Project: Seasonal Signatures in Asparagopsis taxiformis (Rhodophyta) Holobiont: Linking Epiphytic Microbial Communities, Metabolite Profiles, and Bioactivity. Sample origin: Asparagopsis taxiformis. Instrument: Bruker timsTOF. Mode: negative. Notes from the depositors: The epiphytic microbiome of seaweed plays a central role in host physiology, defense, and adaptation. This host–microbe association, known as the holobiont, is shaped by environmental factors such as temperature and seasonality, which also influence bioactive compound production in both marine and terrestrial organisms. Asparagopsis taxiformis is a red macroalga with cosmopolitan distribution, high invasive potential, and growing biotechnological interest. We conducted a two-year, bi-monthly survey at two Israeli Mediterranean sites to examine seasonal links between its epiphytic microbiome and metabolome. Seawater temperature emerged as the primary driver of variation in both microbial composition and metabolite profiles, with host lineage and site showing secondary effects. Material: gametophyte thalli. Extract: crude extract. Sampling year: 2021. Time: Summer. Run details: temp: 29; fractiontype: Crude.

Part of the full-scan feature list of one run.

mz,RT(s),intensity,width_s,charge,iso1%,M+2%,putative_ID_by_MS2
187.010,37,4.4e4,11,1,19,18,
157.035,37,3.0e4,13,1,16,20,
359.014,37,2.3e4,11,1,22,17,
345.035,37,2.1e4,11,1,23,-,
143.020,37,2.0e4,13,-,-,-,
301.027,37,1.5e4,9,1,29,32,
217.003,39,1.3e5,15,1,7,-,
159.015,39,2.6e4,11,1,16,17,
174.992,39,1.9e4,15,-,-,-,
202.987,39,1.1e4,13,-,-,-,
356.873,41,7.4e4,9,1,17,46,
354.876,41,5.6e4,11,1,38,-,
399.786,41,1.3e4,7,-,-,-,
353.879,41,1.2e4,13,-,-,-,
200.838,41,1.2e4,27,-,-,-,
230.811,43,1.5e4,11,-,-,-,
228.813,43,1.5e4,9,-,-,-,
162.980,43,1.1e4,19,-,-,-,
217.847,43,1.0e4,15,-,-,-,
380.714,45,7.8e5,16,-,-,-,
215.849,45,2.0e4,16,-,-,-,
213.851,45,1.0e4,15,-,-,-,
168.946,47,1.5e6,16,1,5,65,
261.837,47,3.2e4,14,-,-,-,
263.835,47,3.2e4,16,-,-,-,
109.933,47,2.6e4,18,-,-,-,
111.930,47,2.0e4,16,-,-,-,
140.951,47,1.5e4,18,-,-,-,
142.949,49,1.1e4,16,-,-,-,
126.905,50,8.9e5,76,-,-,-,
309.823,50,7.9e4,20,1,3,-,
214.894,50,2.6e4,18,-,-,-,
212.896,50,2.0e4,20,1,6,-,
271.844,59,1.5e4,31,-,-,-,
435.652,60,1.4e4,122,-,-,-,
276.799,70,1.8e5,133,-,-,-,
302.789,70,1.4e4,38,-,-,-,
304.786,70,1.0e4,34,-,-,-,
124.938,86,1.4e4,41,-,-,-,
160.915,92,2.3e5,45,-,-,-,
122.941,92,2.1e4,42,-,-,-,
162.912,93,7.1e4,45,-,-,-,
158.918,94,2.3e5,45,-,-,-,
436.648,119,2.6e4,113,-,-,-,
563.553,119,1.2e4,111,-,-,-,
188.905,127,1.2e4,145,-,-,-,
186.920,136,1.0e4,53,-,-,-,
204.865,138,1.4e4,55,-,-,-,
184.923,140,1.4e4,55,-,-,-,
438.649,154,2.2e4,129,-,-,-,
328.723,212,1.6e4,42,-,-,-,
252.751,212,1.1e4,79,-,-,-,
146.949,214,1.9e4,54,-,-,-,
326.725,214,1.3e4,43,-,-,-,
194.876,219,1.0e5,36,1,4,48,
192.878,220,7.4e4,35,-,-,-,
198.870,220,1.2e4,34,-,-,-,
250.753,223,1.3e4,71,-,-,-,
138.936,224,1.1e4,63,-,-,-,
182.825,232,1.3e4,88,-,-,-,
372.822,242,3.5e4,34,1,8,-,
236.828,251,8.2e4,19,1,4,-,
116.893,251,5.1e4,24,-,-,-,
242.820,251,2.9e4,21,-,-,-,
238.825,252,1.6e5,19,1,3,64,
114.895,252,4.1e4,20,-,-,-,
118.890,252,1.4e4,24,-,-,-,
372.886,270,1.3e4,36,1,18,26,
368.891,271,2.2e4,36,-,-,-,
282.775,273,1.1e5,18,1,4,92,
280.778,273,4.6e4,17,1,4,-,
286.770,273,3.8e4,17,1,4,12,
370.888,275,2.8e4,36,1,21,-,
154.931,275,1.2e4,40,-,-,-,
286.811,277,1.8e4,58,-,-,-,
284.814,281,1.7e4,62,-,-,-,
304.932,281,1.4e4,9,-,-,-,
284.938,292,2.1e4,10,1,19,63,
112.986,292,1.1e4,75,-,-,-,
156.066,297,2.3e4,9,1,9,-,
452.629,298,1.5e4,9,-,-,-,
430.828,300,2.9e5,9,1,9,1,
181.134,303,3.6e4,10,1,13,-,
402.833,305,3.5e4,7,1,8,-,
146.024,305,1.3e4,9,-,-,-,
302.788,308,1.0e4,8,-,-,-,
460.633,309,2.2e4,9,1,7,67,
458.634,309,1.7e4,9,-,-,-,
346.738,313,3.1e4,7,-,-,-,
348.736,313,2.9e4,7,-,-,-,
350.734,313,1.0e4,7,-,-,-,
344.740,313,1.0e4,6,-,-,-,
330.720,316,1.3e4,122,-,-,-,
502.577,319,7.5e4,10,1,7,102,
404.693,319,7.3e4,7,1,5,63,
402.696,319,5.3e4,7,-,-,-,
500.579,319,3.9e4,10,1,7,-,
506.573,319,3.3e4,10,1,8,20,
406.633,319,2.7e4,10,-,-,-,
328.723,319,2.6e4,120,-,-,-,
478.617,319,2.4e4,11,-,-,-,
239.077,319,2.3e4,34,1,17,9,
480.615,319,2.1e4,10,-,-,-,
326.725,319,2.0e4,122,-,-,-,
240.751,319,1.9e4,10,-,-,-,
238.753,319,1.9e4,11,-,-,-,
408.630,319,1.9e4,11,-,-,-,
476.619,319,1.6e4,11,-,-,-,
400.698,319,1.5e4,7,-,-,-,
404.635,319,1.4e4,10,-,-,-,
408.689,319,1.3e4,7,-,-,-,
414.638,319,1.1e4,11,-,-,-,
434.627,319,1.1e4,11,-,-,-,
394.724,321,2.9e4,8,-,-,-,
392.726,321,1.6e4,8,-,-,-,
396.721,321,1.5e4,8,-,-,-,
416.635,321,1.1e4,11,-,-,-,
458.587,323,3.1e4,9,-,-,-,
460.585,323,3.0e4,9,-,-,-,
456.589,323,1.6e4,9,-,-,-,
462.583,323,1.5e4,9,-,-,-,
448.643,324,5.0e5,8,1,5,79,
446.645,324,3.1e5,8,1,6,-,
452.639,324,1.5e5,8,1,6,14,
444.647,324,7.0e4,8,1,5,-,
368.717,324,3.7e4,8,-,-,-,
366.719,324,3.2e4,8,-,-,-,
370.715,324,2.0e4,8,-,-,-,
418.199,326,3.9e4,8,1,25,-,
538.544,326,2.1e4,8,-,-,-,
540.542,326,2.1e4,8,-,-,-,
542.540,326,1.2e4,8,-,-,-,
536.546,326,1.1e4,8,-,-,-,
157.123,328,1.0e4,8,-,-,-,
293.175,329,8.3e4,8,1,19,-,
236.105,329,2.9e4,8,-,-,-,
221.154,329,1.6e4,8,-,-,-,
164.071,331,2.0e4,9,1,10,-,C9H10NO2-
460.670,332,2.6e4,8,-,-,-,
462.668,332,1.9e4,6,-,-,-,
458.672,332,1.7e4,8,-,-,-,
492.593,336,2.1e5,7,1,6,102,
490.595,336,1.1e5,7,-,-,-,
496.589,336,1.0e5,7,1,6,18,
337.119,336,7.3e4,8,1,23,4,
390.145,336,5.5e4,8,1,24,-,
488.597,336,2.3e4,7,-,-,-,
353.114,336,1.9e4,8,1,19,-,
412.667,336,1.3e4,7,-,-,-,
319.108,336,1.2e4,8,1,24,-,
406.732,336,1.1e4,7,-,-,-,
223.100,339,1.4e4,12,-,-,-,
450.682,341,1.0e5,8,1,5,93,
448.684,341,4.0e4,6,-,-,-,
454.677,341,3.6e4,6,-,-,-,
370.755,341,1.2e4,6,-,-,-,
496.630,344,2.8e5,8,1,5,47,
494.632,344,2.4e5,8,1,5,-,
492.634,344,7.1e4,8,-,-,-,
500.625,344,2.2e4,8,-,-,-,
414.706,344,1.9e4,6,-,-,-,
416.704,344,1.2e4,8,-,-,-,
383.838,348,2.7e4,9,1,11,-,
282.874,348,2.1e4,7,-,-,-,
280.877,348,1.7e4,7,-,-,-,
397.817,348,1.6e4,12,1,9,-,
456.657,348,1.3e4,7,-,-,-,
284.871,348,1.2e4,7,-,-,-,
540.579,350,9.8e5,7,1,5,65,
538.581,350,6.5e5,7,1,5,-,
536.583,350,1.6e5,7,1,6,-,
544.575,350,1.4e5,7,1,5,-,
458.655,350,3.5e4,7,-,-,-,
460.653,350,3.3e4,7,-,-,-,
462.651,350,1.1e4,7,-,-,-,
580.591,358,1.0e4,8,-,-,-,
442.690,360,1.4e4,9,-,-,-,
440.693,362,1.5e4,9,-,-,-,
506.774,362,1.0e4,14,1,19,45,
484.643,364,1.2e5,8,1,6,107,
488.638,364,6.4e4,9,1,5,23,
278.821,364,4.4e4,8,-,-,-,
482.645,364,3.7e4,9,-,-,-,
280.818,364,2.9e4,8,-,-,-,
276.823,364,2.1e4,8,-,-,-,
359.737,364,1.0e4,9,-,-,-,
530.591,365,2.8e5,9,1,6,62,
528.593,365,2.1e5,9,1,5,-,
322.770,365,1.1e5,9,1,6,87,
526.595,365,5.3e4,9,1,6,-,
534.586,365,5.2e4,9,-,-,-,
320.772,365,4.7e4,9,-,-,-,
326.765,365,3.4e4,11,1,5,19,
370.756,365,1.8e4,9,-,-,-,
242.844,365,1.7e4,9,-,-,-,
240.846,365,1.3e4,9,-,-,-,
368.758,365,1.2e4,9,-,-,-,
218.931,367,3.9e4,9,1,7,-,
574.540,369,1.0e6,7,1,5,78,
572.542,369,5.5e5,7,1,5,-,
578.536,369,2.9e5,7,1,5,14,
368.718,369,2.7e5,7,1,5,47,
366.720,369,2.3e5,7,1,5,-,
570.544,369,1.2e5,9,1,6,-,
286.740,369,8.8e4,9,-,-,-,
364.722,369,7.1e4,7,1,5,-,
286.794,369,6.1e4,9,1,6,72,
277.181,369,6.1e4,7,1,18,-,
414.706,369,6.0e4,9,1,6,71,
284.742,369,4.6e4,9,-,-,-,
288.738,369,4.4e4,9,-,-,-,
284.796,369,3.0e4,9,-,-,-,
412.708,369,2.6e4,9,-,-,-,
372.713,369,2.4e4,9,-,-,-,
448.644,369,1.7e4,9,-,-,-,
450.641,369,1.4e4,9,-,-,-,
447.636,369,1.1e4,7,-,-,-,
446.646,369,1.0e4,9,-,-,-,
236.109,371,1.7e4,11,2,23,-,
412.667,373,2.2e5,7,1,5,64,
410.669,373,1.5e5,7,1,5,-,
408.671,373,3.6e4,7,-,-,-,
416.663,373,3.5e4,7,-,-,-,
330.743,373,2.0e4,9,-,-,-,
332.741,373,1.7e4,9,-,-,-,
458.655,373,1.6e4,13,-,-,-,
572.502,375,3.2e6,9,1,5,73,
570.504,375,2.4e6,9,1,5,-,
318.743,375,1.3e6,9,1,4,103,
568.506,375,9.6e5,9,1,5,-,
576.498,375,8.6e5,9,1,5,15,
316.745,375,4.4e5,9,1,4,-,
322.739,375,3.9e5,9,1,5,-,
250.753,375,2.0e5,9,-,-,-,
252.751,375,1.9e5,9,-,-,-,
526.554,375,1.6e5,9,1,6,110,
566.508,375,1.5e5,9,1,5,-,
575.503,375,1.1e5,9,-,-,-,
530.550,375,1.1e5,9,1,5,29,
274.794,375,8.4e4,7,-,-,-,
524.556,375,7.6e4,9,1,5,-,
248.756,375,6.8e4,9,-,-,-,
276.791,375,6.1e4,7,-,-,-,
254.749,375,5.6e4,9,-,-,-,
1167.992,375,5.2e4,7,1,10,78,
1165.994,375,4.2e4,7,-,-,-,
272.796,375,3.9e4,7,-,-,-,
1163.996,375,2.7e4,7,-,-,-,
1171.987,375,2.5e4,7,-,-,-,
522.558,375,1.4e4,9,-,-,-,
278.789,375,1.2e4,7,-,-,-,
1161.998,375,1.2e4,7,-,-,-,
240.833,376,7.7e4,11,1,5,51,
238.835,376,3.9e4,11,-,-,-,
153.128,376,1.0e4,7,-,-,-,
235.121,376,1.0e4,9,-,-,-,
618.490,378,2.2e5,13,1,5,96,
616.492,378,1.1e5,14,1,6,-,
622.486,378,1.0e5,14,1,6,21,
614.494,378,2.3e4,12,-,-,-,
364.729,378,1.6e4,8,-,-,-,
622.526,380,1.2e4,17,-,-,-,
666.476,382,3.5e4,12,1,6,67,
664.478,382,2.5e4,10,-,-,-,
124.924,396,5.5e4,9,-,-,-,
126.922,396,5.0e4,9,-,-,-,
138.940,396,4.9e4,9,-,-,-,
140.938,396,4.6e4,9,-,-,-,
446.709,396,2.0e4,9,-,-,-,
432.693,396,1.9e4,9,-,-,-,
386.688,396,1.8e4,9,-,-,-,
448.707,396,1.4e4,7,-,-,-,
444.711,396,1.3e4,9,-,-,-,
434.691,396,1.3e4,7,-,-,-,
384.690,396,1.3e4,9,-,-,-,
430.695,396,1.3e4,7,-,-,-,
388.686,396,1.1e4,9,-,-,-,
527.253,398,2.2e4,10,1,30,9,
256.125,398,2.0e4,7,2,28,-,
466.614,398,1.2e4,9,-,-,-,
468.612,398,1.2e4,9,-,-,-,
542.568,400,2.2e4,9,-,-,-,
540.570,400,2.1e4,8,-,-,-,
544.966,400,1.8e4,9,-,-,-,
544.565,400,1.2e4,9,-,-,-,
238.753,401,1.4e5,8,-,-,-,
240.751,401,1.3e5,8,-,-,-,
586.517,401,1.2e5,8,-,-,-,
584.519,401,8.8e4,8,-,-,-,
588.515,401,7.9e4,8,-,-,-,
297.153,401,7.5e4,9,1,17,4,C16H25O3S-
160.843,401,6.0e4,28,-,-,-,
424.667,401,4.7e4,8,-,-,-,
242.749,401,4.5e4,8,-,-,-,
236.755,401,4.3e4,8,-,-,-,
582.521,401,3.5e4,8,-,-,-,
158.845,401,3.4e4,25,-,-,-,
426.665,401,3.3e4,8,-,-,-,
162.841,401,3.2e4,25,-,-,-,
590.513,401,3.2e4,8,-,-,-,
422.668,401,3.2e4,8,-,-,-,
344.759,401,2.7e4,9,-,-,-,
346.756,401,2.6e4,8,-,-,-,
216.833,401,2.3e4,40,-,-,-,
218.831,401,1.2e4,51,-,-,-,
442.677,401,1.0e4,8,-,-,-,
504.593,401,1.0e4,9,-,-,-,
265.148,403,3.3e4,7,-,-,-,
214.835,403,1.2e4,45,-,-,-,
214.894,405,4.2e4,7,-,-,-,
212.896,405,3.1e4,7,-,-,-,
216.891,405,1.1e4,7,-,-,-,
263.133,407,2.0e4,9,2,28,-,
553.269,407,1.0e4,10,1,32,-,
269.212,409,2.1e4,9,1,18,-,
269.133,410,2.4e4,9,2,31,-,
260.882,412,1.6e4,7,-,-,-,
286.838,414,2.8e4,9,-,-,-,
288.836,414,1.4e4,9,-,-,-,
276.141,414,1.2e4,9,2,31,-,
258.843,414,1.1e4,14,-,-,-,
541.287,416,4.0e4,9,1,31,12,
284.840,416,1.3e4,9,-,-,-,
270.141,418,4.6e5,9,2,29,-,
311.168,418,2.3e5,11,1,19,5,
271.140,418,5.9e4,9,2,22,-,
563.269,418,1.4e4,9,-,-,-,
538.581,419,2.8e4,9,-,-,-,
540.579,419,2.8e4,9,-,-,-,
372.672,419,1.6e4,61,-,-,-,
542.576,419,1.5e4,9,-,-,-,
536.583,419,1.3e4,9,-,-,-,
481.257,421,5.7e4,8,1,23,-,LPG 16:1; C22H43O9P [M-H]-
199.170,421,3.4e4,9,-,-,-,
309.174,421,1.2e4,8,-,-,-,
319.228,421,1.0e4,9,-,-,-,
555.284,423,6.6e5,9,1,27,8,
344.828,423,1.6e5,9,1,6,-,
374.670,423,1.1e4,59,-,-,-,
370.674,423,1.1e4,61,-,-,-,
374.711,425,6.4e4,33,1,4,70,
372.713,425,2.7e4,35,-,-,-,
628.520,425,1.5e4,22,-,-,-,
450.262,425,1.0e4,7,-,-,-,
470.724,427,3.5e5,11,1,6,-,
483.272,427,9.6e4,7,1,24,-,LPG 16:0; C22H45O9P [M-H]-
334.726,427,6.9e4,18,-,-,-,
332.728,427,6.9e4,20,-,-,-,
286.740,427,2.6e4,34,-,-,-,
284.742,427,1.4e4,33,-,-,-,
288.738,427,1.3e4,34,-,-,-,
277.148,429,7.8e5,8,2,31,-,
278.148,429,9.5e4,8,2,27,-,
416.662,429,2.6e4,23,-,-,-,
672.470,429,2.1e4,23,-,-,-,
422.697,429,2.0e4,25,-,-,-,
674.468,429,1.9e4,23,-,-,-,
420.699,429,1.7e4,25,-,-,-,
577.283,429,1.4e4,6,1,28,-,
380.714,431,1.8e5,30,-,-,-,
618.489,431,1.0e5,7,1,7,75,
616.491,431,7.4e4,7,1,7,-,
418.660,431,7.3e4,25,1,4,98,
464.649,431,4.6e4,23,1,4,-,
614.494,431,3.2e4,7,-,-,-,
622.485,431,3.0e4,7,-,-,-,
378.746,431,3.0e4,7,-,-,-,
422.657,431,2.4e4,25,-,-,-,
380.744,431,2.4e4,7,-,-,-,
376.749,431,1.4e4,22,-,-,-,
692.525,431,1.4e4,7,-,-,-,
325.184,433,2.5e5,9,1,20,5,
466.647,433,9.4e4,23,1,4,48,
243.844,433,1.2e4,42,-,-,-,
720.455,434,1.8e4,23,-,-,-,
514.633,434,1.6e4,21,-,-,-,
512.635,434,1.5e4,21,-,-,-,
605.353,434,1.2e4,7,-,-,-,
581.299,434,1.1e4,9,1,30,-,
249.186,436,2.3e4,8,1,17,-,
293.179,436,1.9e4,8,1,18,-,
421.226,438,1.5e5,6,1,23,6,
385.259,438,1.0e4,8,-,-,-,
284.156,439,8.9e4,8,2,30,-,
500.278,439,2.5e4,7,1,31,-,
285.156,439,1.3e4,9,2,28,-,
713.396,444,8.2e4,6,1,36,10,
653.375,444,7.8e4,6,1,36,8,
699.380,444,1.2e4,7,1,39,-,
602.346,444,1.2e4,8,1,35,-,
393.267,445,1.7e4,8,1,22,-,
339.199,448,2.0e5,8,1,21,5,
291.164,449,1.1e4,9,2,32,-,
357.070,449,1.0e4,7,-,-,-,
213.186,451,1.5e4,9,1,15,-,
515.405,451,1.5e4,7,1,32,-,
606.997,451,1.4e4,12,1,20,32,
489.306,452,1.5e4,7,1,31,-,
630.538,452,1.3e4,9,-,-,-,
549.327,452,1.3e4,10,-,-,-,
